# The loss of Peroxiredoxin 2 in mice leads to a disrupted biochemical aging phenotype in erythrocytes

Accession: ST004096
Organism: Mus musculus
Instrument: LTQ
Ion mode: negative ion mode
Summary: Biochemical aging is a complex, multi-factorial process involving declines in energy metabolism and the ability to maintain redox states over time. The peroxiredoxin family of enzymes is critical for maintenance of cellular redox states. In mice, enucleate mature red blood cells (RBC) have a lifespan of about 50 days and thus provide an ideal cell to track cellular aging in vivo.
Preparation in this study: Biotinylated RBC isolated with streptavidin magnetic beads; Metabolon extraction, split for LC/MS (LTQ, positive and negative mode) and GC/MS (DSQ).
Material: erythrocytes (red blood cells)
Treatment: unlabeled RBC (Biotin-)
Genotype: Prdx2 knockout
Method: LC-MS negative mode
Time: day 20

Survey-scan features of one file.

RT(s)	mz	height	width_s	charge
396	238.3	1.2e3	4	-
396	272.8	2.4e3	4	-
396	291.3	1.0e3	2	-
396	245.1	2.6e3	13	-
396	373.5	1.1e3	8	-
396	294.8	1.1e3	3	-
396	268.4	1.0e3	6	-
397	246.0	5.0e3	32	-
397	275.8	1.1e3	3	-
397	258.3	2.3e3	2	-
397	372.5	1.8e3	3	-
397	362.9	1.5e3	9	-
398	312.8	1.3e3	2	-
398	326.7	1.2e3	4	-
399	280.4	2.0e3	8	-
399	316.6	4.3e3	19	-
399	310.9	1.8e3	2	-
400	287.3	2.7e3	14	-
400	329.5	1.1e3	5	-
400	309.1	1.1e3	5	-
400	379.1	2.0e3	6	-
400	412.9	1.1e3	3	-
400	363.4	2.2e3	6	-
401	194.3	3.7e3	5	-
401	100.2	8.6e3	2	-
401	118.2	6.2e3	2	-
401	212.2	4.4e3	15	-
401	273.1	2.0e3	3	-
401	274.1	2.0e3	14	-
401	328.8	2.0e3	9	-
401	288.1	1.9e3	4	-
401	110.2	1.6e3	4	-
401	338.3	1.4e3	3	-
401	327.3	1.1e3	5	-
401	339.5	1.1e3	4	-
401	296.2	1.0e3	2	-
402	351.2	2.4e3	19	-
402	302.4	1.9e3	3	-
403	315.8	1.8e3	7	-
403	268.3	1.2e3	4	-
405	226.2	1.7e3	17	-
405	295.3	1.3e3	8	-
405	240.2	1.0e3	6	-
406	329.8	1.2e3	7	-
407	263.0	1.2e3	8	-
408	300.2	3.0e3	2	-
408	288.2	1.8e3	6	-
408	248.3	1.2e3	2	-
409	315.3	1.5e3	8	-
409	350.1	1.1e3	5	-
409	302.4	1.4e3	3	-
409	272.6	1.4e3	4	-
410	218.1	1.8e3	4	-
410	237.1	1.4e3	15	-
410	298.4	1.2e3	5	-
410	244.3	2.1e3	8	-
410	238.1	1.0e3	10	-
410	258.3	1.4e3	6	-
410	264.2	1.2e3	10	-
412	248.0	1.4e3	3	-
412	313.7	1.3e3	4	-
412	295.1	1.8e3	6	-
413	372.8	1.7e3	2	-
413	331.8	1.0e3	5	-
414	328.8	1.6e3	4	-
415	245.2	2.1e3	5	-
416	315.8	1.3e3	2	-
417	120.4	9.3e3	8	-
417	392.6	1.1e3	2	-
417	328.8	1.5e3	4	-
418	312.6	1.5e3	4	-
418	273.0	1.1e3	5	-
419	350.1	1.1e3	10	-
419	298.4	1.0e3	3	-
419	268.4	1.0e3	3	-
419	315.3	1.3e3	6	-
420	311.3	1.1e3	10	-
421	226.1	1.5e3	29	-
421	302.2	1.3e3	16	-
421	350.5	1.1e3	6	-
422	280.3	1.4e3	7	-
422	287.0	2.6e3	5	-
422	272.6	1.3e3	6	-
423	270.3	1.8e3	6	-
423	287.8	1.7e3	5	-
423	299.4	1.6e3	8	-
424	274.1	1.2e3	4	-
425	315.1	1.2e3	5	-
425	328.8	1.7e3	3	-
425	372.4	1.2e3	4	-
426	278.3	1.4e3	11	-
426	298.5	1.0e3	6	-
426	365.2	1.2e3	7	-
428	266.8	1.5e3	6	-
428	268.5	1.0e3	5	-
429	258.3	1.1e3	7	-
429	314.0	1.1e3	3	-
430	350.5	1.2e3	4	-
431	240.2	1.1e3	4	-
432	300.2	1.8e3	9	-
